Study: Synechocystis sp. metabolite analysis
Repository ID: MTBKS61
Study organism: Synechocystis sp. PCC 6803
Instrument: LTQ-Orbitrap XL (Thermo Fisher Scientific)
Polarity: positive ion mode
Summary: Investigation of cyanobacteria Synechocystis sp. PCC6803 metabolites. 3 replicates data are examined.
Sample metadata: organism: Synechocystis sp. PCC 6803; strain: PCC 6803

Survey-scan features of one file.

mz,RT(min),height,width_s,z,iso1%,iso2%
523.1305,27.20,9.7e4,26,2,47,-
332.1688,27.31,5.6e4,25,2,24,-
320.0786,27.31,5.3e4,26,-,-,-
570.8265,27.31,4.2e4,290,-,-,-
220.5891,27.37,3.9e4,26,-,-,-
247.0448,27.37,3.8e4,22,-,-,-
200.5745,27.42,8.2e4,26,-,-,-
421.1263,27.42,7.7e4,26,-,-,-
810.3827,27.42,6.5e4,42,2,90,-
299.0936,27.42,5.1e4,26,-,-,-
201.0773,27.42,4.4e4,22,-,-,-
298.1034,27.42,4.1e4,26,-,-,-
298.0896,27.42,4.0e4,26,-,-,-
376.0477,27.42,3.1e4,145,-,-,-
235.1851,27.47,7.8e4,71,-,-,-
200.0723,27.47,5.7e4,29,-,-,-
810.9489,27.47,4.7e4,174,-,-,-
499.0693,27.47,4.1e4,26,-,-,-
609.2630,27.47,3.1e4,132,-,-,-
235.1868,27.52,5.5e4,19,-,-,-
1247.5520,27.52,3.0e4,29,2,122,-
415.6989,27.74,5.6e4,20,-,-,-
178.0355,27.90,7.3e4,658,-,-,-
235.1747,27.90,6.3e4,132,-,-,-
810.8817,27.90,4.9e4,139,-,-,-
158.0964,28.06,6.4e4,635,-,-,-
175.0900,28.11,1.6e5,1034,-,-,-
1080.2177,28.11,5.6e4,239,-,-,-
810.3733,28.17,4.3e4,45,2,99,-
391.2841,28.27,1.2e5,1034,-,-,-
534.9362,28.27,5.0e4,19,-,-,-
1269.2638,28.27,4.7e4,45,-,-,-
175.1310,28.27,4.2e4,426,-,-,-
179.0637,28.33,2.0e5,644,-,-,-
284.0183,28.33,6.9e4,260,-,-,-
1268.8620,28.33,6.3e4,16,-,-,-
1104.7058,28.33,4.3e4,634,-,-,-
1269.0626,28.38,5.1e4,48,-,-,-
304.8943,28.38,4.4e4,129,-,-,-
1269.4634,28.43,4.6e4,33,-,-,-
184.1120,28.43,2.9e4,97,-,-,-
1175.3697,28.49,5.4e4,29,1,44,24
1153.3882,28.54,1.1e5,26,1,52,14
173.0784,28.54,1.1e5,219,-,-,-
604.1569,28.54,1.0e5,26,2,44,-
1170.4149,28.54,4.0e4,26,1,45,-
1269.6639,28.54,3.2e4,55,-,-,-
308.0860,28.54,3.2e4,33,-,-,-
235.1760,28.76,5.8e4,42,-,-,-
810.4463,28.76,5.6e4,161,-,-,-
1098.4704,28.82,3.4e4,19,2,70,-
810.3800,28.92,5.0e4,142,-,-,-
526.6804,28.92,3.5e4,26,2,49,-
235.1689,28.92,3.4e4,29,-,-,-
1268.6619,28.92,2.9e4,49,-,-,-
551.8531,29.03,5.5e4,216,-,-,-
419.9426,29.09,5.7e4,32,-,-,-
814.9878,29.19,3.7e4,142,-,-,-
182.9880,29.30,3.5e4,45,-,-,-
236.9068,29.35,4.0e4,193,-,-,-
816.9849,29.40,4.1e4,114,-,-,-
286.0904,29.40,3.9e4,35,-,-,-
236.9386,29.46,8.8e4,244,-,-,-
418.9380,29.46,3.1e4,29,-,-,-
573.5845,29.46,3.0e4,26,-,-,-
235.1860,29.51,7.1e4,58,-,-,-
235.1750,29.51,6.0e4,62,-,-,-
306.6578,29.57,3.8e4,23,-,-,-
443.1869,29.67,1.3e5,23,1,14,-
609.3014,29.67,3.3e4,87,-,-,-
685.1834,29.73,1.3e5,23,2,59,-
558.2479,29.73,7.4e4,71,-,-,-
810.4521,29.73,4.9e4,149,2,88,-
253.1393,29.73,4.6e4,16,-,-,-
609.2550,29.73,3.0e4,139,-,-,-
176.9719,29.78,9.6e4,175,-,-,-
235.1869,29.78,6.0e4,20,-,-,-
1315.4409,29.78,5.8e4,23,1,52,-
235.1752,29.78,5.5e4,62,-,-,-
184.9854,29.78,3.4e4,39,-,-,-
350.1738,29.89,1.2e5,20,2,28,-
359.5094,29.89,8.0e4,42,-,-,-
201.0082,29.89,7.0e4,226,-,-,-
810.3808,29.89,4.8e4,74,-,-,-
156.1495,29.94,4.7e4,120,-,-,-
184.9609,29.94,4.4e4,194,-,-,-
418.6918,29.94,4.1e4,33,-,-,-
810.9412,30.00,3.8e4,76,-,-,-
435.1669,30.05,3.4e4,391,-,-,-
547.1706,30.11,9.4e4,51,2,41,-
810.8744,30.17,3.0e4,35,-,-,-
1091.3286,30.22,3.7e4,38,1,56,-
204.9668,30.27,1.5e5,175,-,-,-
168.9195,30.27,5.9e4,101,-,-,-
193.9300,30.43,6.0e4,85,-,-,-
419.9426,30.48,8.6e4,62,-,-,-
335.1650,30.48,5.6e4,48,2,41,-
234.9565,30.48,5.4e4,90,-,-,-
577.3134,30.48,4.4e4,61,-,-,-
432.6703,30.48,3.8e4,15,-,-,-
824.1455,30.48,3.5e4,24,-,-,-
418.9432,30.53,3.5e4,47,-,-,-
557.9202,30.58,1.4e5,35,-,-,-
162.4718,30.58,9.3e4,23,-,-,-
334.0426,30.58,7.8e4,51,2,25,-
314.8495,30.58,7.1e4,62,-,-,-
220.9355,30.58,5.2e4,29,-,-,-
600.0870,30.58,3.9e4,26,2,53,-
583.2269,30.58,3.5e4,20,3,68,-
188.4575,30.58,3.2e4,26,-,-,-
361.0023,30.58,3.0e4,29,-,-,-
302.9160,30.62,2.2e5,17,-,-,-
405.8241,30.62,1.9e5,20,-,-,-
407.8196,30.62,1.9e5,17,-,-,-
364.7974,30.62,1.5e5,20,-,-,-
199.0003,30.62,1.1e5,17,-,-,-
174.9534,30.62,1.0e5,76,-,-,-
261.8895,30.62,1.0e5,17,-,-,-
182.9769,30.62,9.6e4,25,-,-,-
182.9781,30.62,9.3e4,31,-,-,-
300.9204,30.62,8.6e4,20,-,-,-
591.8937,30.62,8.3e4,25,3,89,-
264.1318,30.62,8.2e4,25,2,26,-
318.8864,30.62,6.7e4,22,-,-,-
259.8938,30.62,6.2e4,22,-,-,-
276.8965,30.62,5.7e4,28,-,-,-
290.0745,30.62,5.6e4,187,-,-,-
355.8761,30.62,5.0e4,52,-,-,-
359.8185,30.62,4.7e4,17,-,-,-
152.9948,30.62,4.4e4,26,-,-,-
154.0062,30.62,4.2e4,29,-,-,-
331.9149,30.62,4.1e4,17,-,-,-
277.8598,30.62,3.7e4,20,-,-,-
201.9976,30.62,3.4e4,39,-,-,-
637.2785,30.62,3.3e4,20,2,51,-
403.8286,30.62,3.3e4,23,-,-,-
157.9738,30.62,3.2e4,17,-,-,-
326.9199,30.67,2.0e5,20,-,-,-
837.3741,30.67,2.0e5,81,2,76,-
305.8992,30.67,1.8e5,22,-,-,-
246.8618,30.67,1.7e5,17,-,-,-
576.5581,30.67,1.5e5,25,3,88,-
224.0116,30.67,1.5e5,28,-,-,-
433.8189,30.67,1.2e5,20,-,-,-
167.0128,30.67,1.1e5,400,-,-,-
404.8161,30.67,9.7e4,22,-,-,-
860.3771,30.67,8.5e4,81,2,74,-
249.9388,30.67,7.9e4,28,-,-,-
247.9432,30.67,5.7e4,22,-,-,-
239.9354,30.67,5.4e4,74,-,-,-
505.7488,30.67,5.2e4,20,-,-,-
1155.6156,30.67,5.0e4,41,1,63,-
271.9164,30.67,4.9e4,31,-,-,-
302.8961,30.67,4.7e4,31,-,-,-
291.8845,30.67,4.7e4,11,-,-,-
226.0120,30.67,4.1e4,17,-,-,-
810.3804,30.67,4.0e4,77,-,-,-
263.0575,30.67,3.5e4,23,-,-,-
332.9110,30.67,3.1e4,14,-,-,-
810.4573,30.67,3.0e4,19,-,-,-
303.9038,30.67,3.0e4,17,-,-,-
577.8148,30.67,3.0e4,35,-,-,-
558.2555,30.72,7.6e4,28,-,-,-
375.8697,30.72,6.6e4,17,-,-,-
163.9905,30.72,5.7e4,28,-,-,-
329.9150,30.72,5.6e4,26,-,-,-
443.1307,30.72,3.5e4,48,-,-,-
182.9724,30.72,3.3e4,28,-,-,-
168.4837,30.72,3.1e4,22,-,-,-
363.7897,30.72,3.1e4,20,-,-,-
182.9684,30.72,2.9e4,25,-,-,-
182.9812,30.76,2.0e5,14,-,-,-
766.2096,30.76,7.0e4,19,2,69,-
373.8743,30.76,5.2e4,14,-,-,-
229.9396,30.76,5.1e4,19,-,-,-
420.1931,30.76,3.1e4,28,-,-,-
442.8956,30.76,3.0e4,14,-,-,-
401.8690,30.81,1.5e5,16,1,11,12
270.9661,30.81,9.1e4,19,-,-,-
253.9435,30.81,8.6e4,19,-,-,-
581.2436,30.81,7.7e4,25,3,78,-
565.9082,30.81,6.5e4,28,3,129,-
214.9119,30.81,4.2e4,16,-,-,-
294.9698,30.81,3.9e4,19,-,-,-
609.2561,30.81,3.1e4,94,-,-,-
273.9494,30.85,1.1e5,19,-,-,-
750.2350,30.85,9.4e4,19,2,59,-
153.0392,30.85,8.9e4,11,-,-,-
424.6829,30.85,4.7e4,17,2,44,-
343.9197,30.85,4.3e4,17,-,-,-
557.1522,30.90,8.7e4,28,2,69,-
369.9190,30.90,5.4e4,17,-,-,-
341.9242,30.90,3.0e4,17,-,-,-
151.0285,30.94,4.9e4,20,-,-,-
571.2614,30.94,3.9e4,46,3,71,-
151.0384,30.99,1.7e5,25,-,-,-
152.0325,30.99,9.3e4,40,-,-,-
244.9467,30.99,5.8e4,36,-,-,-
319.1901,30.99,5.7e4,59,-,-,-
151.0293,30.99,5.5e4,42,-,-,-
549.6041,30.99,5.4e4,59,-,-,-
577.2623,30.99,3.6e4,43,3,124,-
417.1952,30.99,3.2e4,46,-,-,-
239.9665,30.99,3.0e4,40,-,-,-
154.9982,30.99,3.0e4,34,-,-,-
151.0261,30.99,2.9e4,51,-,-,-
197.0407,31.04,1.1e5,40,-,-,-
570.5937,31.04,7.6e4,34,3,96,-
210.0723,31.04,4.5e4,34,-,-,-
183.5177,31.04,4.4e4,14,-,-,-
169.0482,31.04,3.9e4,17,-,-,-
416.6954,31.04,3.8e4,59,-,-,-
188.9856,31.04,3.7e4,28,-,-,-
151.0434,31.04,3.6e4,34,-,-,-
428.4476,31.04,3.3e4,43,-,-,-
815.9076,31.04,3.2e4,17,-,-,-
311.9699,31.08,9.8e4,28,1,31,50
197.9897,31.08,6.9e4,34,-,-,-
231.1077,31.08,3.5e4,49,-,-,-
192.0618,31.13,1.6e5,40,-,-,-
371.7706,31.13,5.1e4,22,-,-,-
337.9693,31.13,4.6e4,37,1,31,42
174.5125,31.13,4.5e4,25,-,-,-
257.0268,31.13,3.2e4,43,-,-,-
151.0473,31.13,3.0e4,37,-,-,-
318.0677,31.18,5.6e4,56,-,-,-
207.9855,31.18,5.4e4,71,-,-,-
203.0066,31.18,3.1e4,62,-,-,-
605.3289,31.18,3.0e4,40,2,97,-
283.0261,31.22,7.6e4,31,-,-,-
151.0441,31.22,3.3e4,46,-,-,-
187.0563,31.27,1.5e5,28,-,-,-
585.9288,31.27,1.0e5,34,3,109,-
217.9890,31.27,6.9e4,49,-,-,-
177.9961,31.27,6.2e4,66,-,-,-
309.9744,31.27,3.9e4,31,-,-,-
831.4028,31.27,3.9e4,65,-,-,-
291.9763,31.27,3.7e4,32,-,-,-
182.9619,31.27,3.2e4,52,-,-,-
549.2703,31.32,2.1e5,52,-,-,-
844.4023,31.32,1.4e5,53,2,86,-
248.1569,31.32,1.1e5,58,-,-,-
170.0491,31.32,1.1e5,34,1,19,-
156.0142,31.32,6.0e4,40,-,-,-
151.0411,31.32,5.6e4,46,-,-,-
416.9461,31.32,4.9e4,23,-,-,-
170.0662,31.32,4.5e4,43,-,-,-
816.1577,31.32,4.2e4,40,2,73,-
161.9801,31.32,3.4e4,63,-,-,-
587.2639,31.32,3.0e4,37,-,-,-
412.2044,31.42,1.0e5,56,-,-,-
816.4079,31.52,4.3e4,43,-,-,-
427.1558,31.57,3.3e4,51,-,-,-
810.3834,31.57,3.3e4,37,-,-,-
235.1688,31.57,3.1e4,75,-,-,-
151.0385,31.62,8.3e4,22,-,-,-
534.9360,31.67,3.8e4,102,-,-,-
412.4547,31.67,3.3e4,16,-,-,-
235.1737,31.72,4.8e4,19,-,-,-
831.2612,31.78,6.5e4,20,2,68,-
810.3763,31.94,4.3e4,23,-,-,-
235.1752,32.11,5.9e4,102,-,-,-
154.9902,32.16,5.4e4,88,-,-,-
810.3783,32.16,4.7e4,23,2,88,-
1115.0533,32.16,4.2e4,71,-,-,-
153.9485,32.16,3.5e4,58,-,-,-
194.9750,32.21,7.8e4,46,-,-,-
151.9497,32.21,6.6e4,36,-,-,-
559.5870,32.21,5.8e4,75,-,-,-
1705.2641,32.21,3.8e4,36,-,-,-
192.9762,32.27,1.4e5,39,-,-,-
578.3112,32.27,1.0e5,81,-,-,-
1361.2610,32.38,6.6e4,94,-,-,-
226.9514,32.38,4.2e4,75,-,-,-
559.2534,32.43,1.2e5,84,-,-,-
1080.5520,32.43,6.6e4,97,-,-,-
613.1591,32.43,3.8e4,97,-,-,-
833.3991,32.43,3.4e4,81,-,-,-
285.9170,32.48,5.7e4,91,-,-,-
235.1691,32.48,4.0e4,45,-,-,-
810.8885,32.48,3.7e4,57,2,61,-
822.9096,32.54,6.2e4,78,-,-,-
837.3744,32.54,3.6e4,78,-,-,-
235.1710,32.54,3.4e4,74,-,-,-
1362.2635,32.54,3.0e4,55,-,-,-
578.8127,32.59,6.0e4,88,-,-,-
235.1847,32.65,7.6e4,32,1,22,-
810.4407,32.65,7.0e4,118,-,-,-
187.7628,32.65,5.5e4,39,3,36,-
1360.7596,32.65,5.2e4,75,-,-,-
609.2985,32.65,3.5e4,36,-,-,-
832.3965,32.70,1.1e5,71,2,68,-
200.9957,32.70,1.0e5,91,-,-,-
209.9460,32.70,9.2e4,71,-,-,-
338.6539,32.70,7.6e4,35,-,-,-
1081.2200,32.70,5.1e4,65,-,-,-
217.9984,32.70,4.9e4,94,-,-,-
281.1405,32.70,3.9e4,35,-,-,-
378.0425,32.75,4.8e4,81,-,-,-
859.8787,32.75,2.9e4,26,2,107,-
226.1051,32.81,1.6e5,35,3,27,-
153.9933,32.81,3.3e4,22,-,-,-
541.9488,32.81,3.2e4,26,-,-,-
577.8131,32.86,9.7e4,26,-,-,-
199.9987,32.86,7.6e4,26,-,-,-
208.9491,32.86,6.9e4,26,-,-,-
1148.7604,32.86,6.9e4,100,-,-,-
171.9594,32.86,5.0e4,26,-,-,-
303.8944,32.86,4.4e4,26,-,-,-
816.9849,32.86,4.3e4,75,1,32,50
196.0910,32.86,3.6e4,103,-,-,-
1705.0967,32.86,3.4e4,26,-,-,-
836.8753,32.86,3.2e4,26,-,-,-
235.9099,32.86,3.0e4,19,-,-,-
418.9415,32.91,1.9e5,22,2,73,-
163.1328,32.91,6.7e4,115,-,-,-
419.6921,32.91,6.6e4,75,-,-,-
154.9669,32.91,4.4e4,81,-,-,-
535.1937,32.97,9.7e4,26,2,51,-
1080.8860,33.02,8.2e4,88,-,-,-
235.1738,33.02,4.8e4,47,-,-,-
555.2669,33.02,3.2e4,84,-,-,-
235.1752,33.08,8.4e4,61,-,-,-
235.1854,33.08,7.4e4,43,-,-,-
810.3788,33.08,5.6e4,57,2,90,-
306.7471,33.08,4.0e4,26,-,-,-
376.0273,33.08,3.1e4,61,-,-,-
270.9195,33.13,4.3e4,21,-,-,-
810.9641,33.13,3.0e4,71,-,-,-
235.1750,33.18,5.4e4,117,-,-,-
429.9365,33.24,5.7e4,45,-,-,-
571.8298,33.24,5.3e4,64,-,-,-
271.9164,33.28,2.1e5,45,-,-,-
198.4788,33.28,2.0e5,26,-,-,-
288.9191,33.28,1.6e5,45,-,-,-
190.9652,33.28,1.6e5,27,-,-,-
211.4784,33.28,1.4e5,20,-,-,-
177.9655,33.28,1.4e5,20,-,-,-
282.9049,33.28,1.2e5,42,-,-,-
359.9026,33.28,1.1e5,18,-,-,-
186.9708,33.28,1.0e5,23,-,-,-
581.5796,33.28,9.9e4,29,-,-,-
273.9546,33.28,8.9e4,38,-,-,-
385.9018,33.28,8.2e4,26,-,-,-
233.9665,33.28,8.1e4,45,-,-,-
572.5787,33.28,7.3e4,36,3,76,-
199.9704,33.28,7.1e4,30,-,-,-
208.0393,33.28,6.8e4,38,-,-,-
154.0132,33.28,6.4e4,26,-,-,-
168.0098,33.28,6.2e4,39,-,-,-
177.9576,33.28,5.7e4,68,-,-,-
242.9444,33.28,5.4e4,23,-,-,-
251.9497,33.28,4.8e4,20,-,-,-
185.4792,33.28,4.5e4,14,-,-,-
223.9631,33.28,4.3e4,55,-,-,-
203.0339,33.28,4.3e4,18,-,-,-
260.9242,33.28,4.3e4,48,-,-,-
554.5904,33.28,4.2e4,58,-,-,-
416.1947,33.28,3.4e4,68,-,-,-
217.7068,33.28,3.3e4,61,-,-,-
318.8759,33.28,3.0e4,32,-,-,-
256.6473,33.28,2.9e4,45,-,-,-
829.3881,33.33,1.7e5,74,2,88,-
296.9705,33.33,1.3e5,29,-,-,-
424.9347,33.33,5.9e4,42,-,-,-
263.4577,33.33,5.9e4,18,-,-,-
229.9448,33.33,5.3e4,18,-,-,-
316.9139,33.33,5.0e4,48,-,-,-
259.9369,33.33,4.4e4,32,-,-,-
167.0065,33.33,4.0e4,27,-,-,-
624.5644,33.33,3.8e4,29,3,87,-
154.4857,33.38,1.3e5,42,2,26,-
429.6858,33.38,8.6e4,42,2,43,-
1185.6491,33.38,4.8e4,45,1,62,-
596.5803,33.38,4.6e4,23,-,-,-
235.0002,33.38,4.0e4,48,-,-,-
312.9429,33.38,3.8e4,45,-,-,-
290.9147,33.38,3.4e4,42,-,-,-
635.3043,33.38,3.4e4,36,2,78,-
852.8924,33.38,3.2e4,68,-,-,-
218.9842,33.38,3.1e4,64,-,-,-
327.6804,33.38,3.0e4,64,-,-,-
581.2452,33.43,1.1e5,30,-,-,-
424.6841,33.43,5.8e4,45,-,-,-
163.4909,33.43,4.9e4,42,-,-,-
416.4463,33.43,4.2e4,27,-,-,-
581.9139,33.43,3.8e4,36,-,-,-
256.1457,33.48,7.9e4,64,-,-,-
554.5993,33.48,6.6e4,48,-,-,-
327.1788,33.57,6.5e4,52,-,-,-
820.1521,33.57,4.1e4,42,2,81,-
350.8923,33.57,3.3e4,24,-,-,-
596.9149,33.57,3.2e4,32,-,-,-
435.1445,33.62,3.6e4,61,-,-,-
326.0565,33.67,3.8e4,68,-,-,-
203.4622,33.67,3.0e4,61,-,-,-
152.9471,33.72,1.8e5,48,-,-,-
181.9882,33.72,4.2e4,74,-,-,-
187.1263,33.77,1.9e5,1019,1,9,-
220.9345,33.77,7.9e4,117,-,-,-
